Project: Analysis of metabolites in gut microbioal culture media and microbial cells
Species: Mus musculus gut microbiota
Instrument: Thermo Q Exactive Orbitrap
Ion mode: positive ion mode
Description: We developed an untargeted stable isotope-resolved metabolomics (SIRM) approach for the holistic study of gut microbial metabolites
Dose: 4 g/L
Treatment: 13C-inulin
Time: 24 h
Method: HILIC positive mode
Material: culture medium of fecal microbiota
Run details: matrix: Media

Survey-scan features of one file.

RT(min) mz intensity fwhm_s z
4.01 184.108 8.0e5 11 -
4.04 133.023 4.9e6 14 -
4.04 152.084 1.7e6 10 -
4.04 153.087 1.6e6 7 -
4.04 245.059 1.4e6 14 -
4.04 210.087 1.2e6 10 -
4.04 118.083 1.1e6 9 -
4.04 132.095 8.2e5 29 -
4.06 237.123 8.1e6 9 1
4.06 219.124 3.0e6 10 1
4.06 118.082 2.1e6 10 -
4.06 190.086 1.3e6 14 -
4.06 247.111 1.1e6 10 -
4.06 213.069 8.3e5 19 -
4.06 400.245 8.1e5 17 -
4.06 190.146 7.7e5 11 -
4.09 212.095 5.8e6 11 -
4.09 72.081 5.2e6 11 -
4.09 239.113 2.4e6 10 -
4.09 449.205 2.0e6 19 1
4.09 134.117 1.2e6 10 -
4.09 378.166 8.9e5 14 -
4.09 156.042 8.6e5 7 -
4.09 249.069 8.1e5 11 -
4.09 285.084 8.1e5 9 -
4.09 309.155 7.6e5 9 -
4.11 113.035 4.5e6 7 -
4.11 442.239 4.3e6 9 -
4.11 116.045 4.0e6 7 -
4.11 140.068 2.9e6 7 -
4.11 89.108 2.6e6 11 -
4.11 483.291 2.4e6 9 1
4.11 402.224 2.2e6 10 -
4.11 508.252 2.0e6 7 -
4.11 232.184 1.7e6 10 -
4.11 534.266 1.7e6 16 -
4.11 236.140 1.5e6 13 -
4.11 398.230 1.4e6 7 -
4.11 130.065 1.4e6 20 -
4.11 181.043 1.2e6 21 -
4.11 259.129 1.2e6 9 -
4.11 119.083 1.2e6 17 -
4.11 146.165 1.2e6 14 -
4.11 222.079 1.0e6 11 -
4.11 158.027 9.3e5 30 -
4.11 348.158 8.4e5 20 -
4.11 401.222 8.1e5 7 -
4.13 226.020 4.9e6 13 -
4.13 176.037 3.6e6 21 -
4.13 399.233 3.4e6 9 -
4.13 310.167 2.3e6 11 -
4.13 237.143 2.2e6 13 -
4.13 240.135 2.2e6 11 -
4.13 268.103 2.0e6 17 -
4.13 272.117 2.0e6 17 -
4.13 376.186 1.4e6 21 -
4.13 249.098 1.3e6 9 -
4.13 340.197 1.3e6 10 -
4.13 238.147 9.6e5 16 -
4.13 240.153 8.1e5 9 -
4.16 273.120 5.2e6 16 -
4.16 274.123 4.6e6 16 -
4.16 350.170 2.8e6 11 1
4.16 236.104 1.4e6 10 -
4.16 177.041 8.9e5 20 -
4.18 263.138 5.8e6 11 1
4.18 173.038 2.4e6 13 -
4.18 320.181 1.9e6 13 -
4.18 449.159 1.2e6 13 -
4.18 529.239 1.2e6 9 1
4.20 253.118 7.9e6 7 1
4.20 230.132 7.3e6 7 1
4.20 222.107 7.1e6 7 -
4.20 286.139 6.4e6 7 1
4.20 219.097 5.6e6 7 -
4.20 276.129 5.5e6 11 1
4.20 428.223 5.4e6 7 -
4.20 446.160 5.1e6 11 -
4.20 261.090 5.0e6 7 1
4.20 242.113 4.7e6 9 -
4.20 228.125 4.3e6 7 -
4.20 429.235 4.1e6 9 -
4.20 236.051 4.0e6 7 -
4.20 510.287 3.5e6 9 1
4.20 359.192 3.2e6 7 -
4.20 366.176 3.1e6 7 -
4.20 343.197 2.7e6 16 -
4.20 211.107 2.7e6 10 -
4.20 192.069 2.7e6 7 -
4.20 196.082 2.6e6 9 -
4.20 241.075 2.4e6 7 -
4.20 427.220 2.2e6 7 -
4.20 241.129 2.1e6 7 -
4.20 369.176 2.0e6 13 -
4.20 165.999 1.9e6 7 -
4.20 150.067 1.8e6 7 -
4.20 220.101 1.8e6 7 -
4.20 167.081 1.8e6 7 -
4.20 357.212 1.7e6 27 -
4.20 233.041 1.6e6 7 -
4.20 183.113 1.6e6 7 -
4.20 186.076 1.4e6 7 -
4.20 472.245 1.4e6 6 -
4.20 275.116 1.3e6 7 -
4.20 465.174 1.3e6 7 -
4.20 157.097 1.2e6 7 -
4.20 161.083 1.2e6 7 -
4.20 247.074 1.1e6 6 -
4.20 437.214 1.1e6 7 -
4.20 194.075 1.1e6 7 -
4.20 239.150 1.1e6 13 -
4.20 148.106 1.0e6 7 -
4.20 294.144 1.0e6 7 -
4.20 578.280 9.7e5 20 -
4.20 400.208 9.7e5 7 -
4.20 409.219 9.1e5 11 -
4.20 206.048 8.3e5 6 -
4.20 142.086 8.3e5 9 -
4.20 200.037 8.1e5 11 -
4.23 130.059 7.5e6 7 -
4.23 175.108 7.3e6 9 -
4.23 128.053 6.2e6 7 -
4.23 195.076 6.0e6 9 -
4.23 128.071 5.9e6 10 1
4.23 155.081 5.0e6 10 -
4.23 178.072 4.9e6 7 -
4.23 475.221 4.7e6 9 1
4.23 229.118 4.7e6 10 -
4.23 199.053 4.0e6 9 -
4.23 185.092 3.9e6 11 -
4.23 260.160 3.8e6 9 -
4.23 260.102 3.4e6 7 1
4.23 272.160 3.0e6 10 -
4.23 160.043 3.0e6 14 -
4.23 144.102 3.0e6 9 -
4.23 127.049 2.4e6 7 -
4.23 467.226 2.4e6 9 -
4.23 445.147 2.4e6 9 -
4.23 456.208 2.3e6 9 1
4.23 276.155 2.3e6 9 -
4.23 215.102 2.0e6 13 -
4.23 567.134 2.0e6 21 -
4.23 226.053 1.8e6 6 -
4.23 357.176 1.7e6 9 -
4.23 316.150 1.6e6 9 -
4.23 526.196 1.6e6 9 -
4.23 185.128 1.6e6 13 -
4.23 295.140 1.5e6 7 -
4.23 121.040 1.4e6 6 -
4.23 176.048 1.4e6 10 -
4.23 197.092 1.4e6 10 -
4.23 174.058 1.4e6 7 -
4.23 224.139 1.4e6 10 -
4.23 203.102 1.4e6 16 -
4.23 162.049 1.4e6 9 -
4.23 185.038 1.3e6 9 -
4.23 280.129 1.3e6 9 -
4.23 355.216 1.2e6 9 -
4.23 171.022 1.2e6 11 -
4.23 151.086 1.2e6 11 -
4.23 139.050 1.2e6 9 -
4.23 176.065 1.1e6 7 -
4.23 270.110 1.1e6 13 -
4.23 172.097 1.1e6 11 -
4.23 228.080 1.1e6 7 -
4.23 182.081 1.1e6 13 -
4.23 225.080 1.0e6 7 -
4.23 321.201 1.0e6 9 -
4.23 271.114 1.0e6 14 -
4.23 238.107 1.0e6 9 -
4.23 499.251 1.0e6 6 -
4.23 340.186 9.9e5 7 -
4.23 159.076 8.8e5 13 -
4.23 160.097 8.7e5 17 -
4.23 208.064 8.7e5 7 -
4.23 260.040 8.6e5 6 -
4.23 100.022 8.6e5 7 -
4.23 122.027 8.5e5 21 -
4.23 188.092 8.0e5 9 -
4.23 117.048 7.7e5 20 -
4.25 163.053 5.4e6 13 -
4.25 246.144 3.8e6 13 1
4.25 247.107 2.9e6 11 1
4.25 269.041 2.6e6 11 1
4.25 173.128 2.2e6 27 -
4.25 306.165 2.1e6 10 -
4.25 306.202 1.6e6 9 -
4.25 813.433 1.6e6 11 1
4.25 192.141 1.4e6 10 -
4.25 174.032 1.2e6 13 -
4.25 162.103 1.0e6 10 -
4.25 180.123 9.3e5 10 -
4.25 136.076 8.5e5 19 -
4.25 165.105 8.0e5 19 -
4.28 181.063 4.8e6 46 -
4.28 205.064 3.8e6 20 1
4.28 275.127 3.6e6 16 -
4.28 178.053 3.5e6 41 1
4.28 99.056 3.3e6 9 -
4.28 81.045 1.9e6 10 -
4.28 211.119 1.4e6 23 -
4.28 167.056 1.3e6 7 -
4.30 137.065 3.3e6 4 -
4.30 132.097 1.4e6 24 -
4.30 195.113 1.4e6 21 -
4.30 132.097 1.4e6 30 -
4.30 331.197 1.3e6 10 -
4.32 329.181 7.9e6 53 1
4.32 550.261 6.0e6 50 1
4.32 183.033 3.5e6 7 -
4.32 151.061 2.7e6 7 -
4.32 180.060 1.9e6 34 -
4.32 184.037 1.4e6 7 -
4.32 253.129 1.3e6 13 -
4.32 129.066 1.1e6 9 -
4.32 134.054 1.1e6 20 -
4.32 186.043 8.9e5 6 -
4.32 206.122 8.1e5 10 -
4.32 207.088 8.0e5 13 -
4.32 568.308 7.7e5 24 1
4.35 253.067 5.6e6 19 -
4.35 138.122 4.8e6 43 -
4.35 257.069 2.1e6 19 -
4.35 254.070 2.0e6 19 -
4.35 278.113 1.8e6 10 1
4.35 213.035 1.3e6 23 -
4.35 148.097 1.1e6 19 -
4.35 150.058 1.0e6 23 -
4.35 181.072 1.0e6 10 -
4.35 273.030 7.8e5 20 -
4.37 291.154 2.8e6 16 1
4.37 292.129 2.0e6 14 1
4.37 439.267 1.2e6 16 -
4.37 135.112 1.1e6 10 -
4.37 165.068 9.0e5 6 -
4.39 247.121 4.6e6 13 1
4.39 137.059 2.2e6 6 -
4.39 244.111 1.8e6 13 -
4.39 206.081 1.7e6 16 -
4.39 157.061 1.1e6 9 -
4.42 246.118 1.1e6 13 -
4.42 210.100 1.0e6 14 -
4.44 114.066 2.2e6 6 -
4.44 158.092 1.8e6 11 -
4.47 118.082 2.8e6 17 -
4.47 126.066 1.7e6 9 -
4.47 118.052 1.2e6 23 -
4.49 173.092 3.4e6 16 1
4.51 221.092 3.0e6 24 1
4.51 364.201 8.9e5 13 -
4.56 212.074 2.4e6 13 1
4.56 159.076 1.7e6 11 -
4.56 89.108 1.1e6 6 -
4.58 136.115 6.0e6 21 -
4.58 240.191 2.9e6 16 -
4.58 183.091 1.9e6 14 -
4.58 162.058 1.7e6 21 -
4.58 253.194 1.1e6 43 -
4.61 100.040 1.8e6 11 -
4.61 164.065 1.3e6 16 -
4.63 165.068 4.6e6 17 -
4.63 88.022 2.9e6 9 -
4.63 403.228 1.7e6 27 -
4.63 132.097 1.6e6 20 -
4.63 135.112 1.6e6 19 -
4.63 117.066 8.9e5 10 -
4.63 239.188 8.4e5 16 -
4.66 115.087 5.9e6 9 -
4.66 167.069 1.5e6 13 -
4.66 159.058 9.2e5 19 -
4.66 176.084 7.7e5 17 -
4.68 170.086 6.0e6 13 -
4.68 331.137 1.7e6 11 -
4.68 334.147 9.3e5 10 -
4.68 333.143 7.9e5 10 -
4.70 137.119 5.6e6 30 -
4.70 171.089 3.1e6 13 -
4.70 172.092 2.7e6 14 -
4.70 215.093 1.7e6 19 -
4.70 332.140 9.3e5 10 -
4.70 186.123 8.4e5 56 -
4.73 88.022 4.4e6 6 -
4.73 143.081 2.1e6 19 -
4.73 149.102 1.4e6 11 -
4.75 217.064 5.2e6 26 1
4.75 227.066 2.9e6 13 1
4.75 88.104 1.6e6 40 -
4.75 223.107 1.5e6 11 -
4.75 180.051 1.3e6 30 -
4.77 136.115 7.0e6 11 -
4.77 138.122 5.4e6 7 -
4.77 72.081 2.1e6 24 -
4.77 135.112 2.1e6 6 -
4.77 181.043 2.0e6 33 -
4.77 242.113 1.3e6 21 -
4.77 152.034 1.1e6 20 -
4.77 209.131 1.1e6 26 -
4.77 153.141 8.1e5 16 -
4.80 169.061 4.5e6 17 1
4.80 153.066 1.5e6 34 -
4.80 526.195 1.3e6 34 1
4.80 291.130 1.2e6 9 -
4.80 249.123 9.0e5 20 -
4.82 88.022 5.6e6 20 -
4.82 176.037 5.5e6 33 -
4.82 150.058 2.8e6 34 -
4.82 136.023 2.5e6 27 -
4.82 158.096 2.0e6 14 -
4.82 89.025 1.7e6 29 -
4.82 132.106 1.5e6 54 -
4.85 186.087 4.4e6 16 -
4.85 358.196 2.5e6 33 1
4.85 202.107 1.0e6 27 -
4.85 266.124 1.0e6 46 -
4.87 135.112 2.0e6 10 -
4.87 116.090 1.9e6 6 -
4.87 185.107 1.9e6 14 -
4.87 177.041 1.4e6 31 -
4.87 152.138 1.3e6 13 -
4.89 221.121 6.2e6 29 -
4.89 70.066 5.4e6 4 -
4.89 251.125 5.0e6 10 -
4.89 130.080 1.8e6 10 -
4.89 256.141 1.5e6 11 -
4.92 174.032 1.9e6 20 -
4.94 337.206 1.1e6 10 -
4.96 341.220 3.2e6 10 -
4.96 229.165 2.6e6 9 -
4.96 176.048 1.4e6 21 -
4.96 87.092 1.0e6 11 -
4.99 341.181 2.8e6 14 -
4.99 120.103 2.5e6 11 -
4.99 97.076 2.4e6 11 -
4.99 116.084 2.3e6 10 -
4.99 177.102 2.1e6 16 -
4.99 334.196 2.0e6 10 1
4.99 604.296 1.9e6 14 1
4.99 340.217 1.6e6 9 -
4.99 342.223 1.6e6 10 -
4.99 347.192 1.4e6 34 -
4.99 114.066 1.3e6 13 -
4.99 118.097 9.4e5 11 -
4.99 336.203 8.9e5 7 -
4.99 339.213 8.8e5 9 -
4.99 113.071 7.7e5 11 -
5.01 586.286 1.7e6 10 1
5.01 151.123 1.3e6 48 -
5.01 514.243 1.2e6 9 -
5.01 685.350 9.4e5 9 -
5.04 229.064 6.1e6 24 1
5.04 515.246 2.7e6 11 -
5.04 343.197 2.1e6 10 -
5.04 225.080 2.0e6 19 -
5.04 289.175 8.5e5 10 -
5.04 207.185 8.5e5 13 -
5.04 137.026 8.2e5 6 -
5.06 144.065 7.3e6 7 -
5.06 191.048 7.2e6 7 -
5.06 578.281 6.7e6 10 1
5.06 397.219 6.4e6 10 1
5.06 289.078 5.0e6 7 1
5.06 160.124 4.8e6 7 -
5.06 128.071 4.5e6 7 -
5.06 237.090 4.2e6 7 -
5.06 284.062 4.1e6 7 -
5.06 414.252 4.0e6 9 -
5.06 342.185 3.6e6 7 -
5.06 504.157 3.4e6 7 -
5.06 325.178 2.8e6 7 -
5.06 176.092 2.8e6 9 -
5.06 272.123 2.6e6 9 -
5.06 296.145 2.5e6 9 -
5.06 488.243 2.5e6 9 -
5.06 299.172 2.4e6 6 -
5.06 90.055 2.1e6 7 -
5.06 288.075 2.0e6 7 -
5.06 86.061 1.7e6 7 -
5.06 360.212 1.6e6 7 -
5.06 295.141 1.6e6 10 -
5.06 325.112 1.6e6 9 -
5.06 413.249 1.5e6 9 -
5.06 245.095 1.5e6 7 -
5.06 253.122 1.5e6 7 -
5.06 152.101 1.4e6 7 -
5.06 487.240 1.4e6 7 -
5.06 402.168 1.3e6 16 -
5.06 268.067 1.3e6 7 -
5.06 246.126 1.2e6 6 -
5.06 428.232 1.1e6 7 -
5.06 298.151 1.0e6 7 -
5.06 132.011 9.8e5 9 -
5.06 377.137 9.8e5 6 -
5.06 527.216 9.5e5 7 -
5.06 382.196 9.1e5 6 -
5.06 210.112 9.1e5 7 -
5.06 217.072 8.9e5 6 -
5.06 358.160 8.9e5 9 -
5.06 157.097 8.8e5 16 -
5.06 702.365 8.7e5 19 -
5.06 222.079 8.6e5 7 -
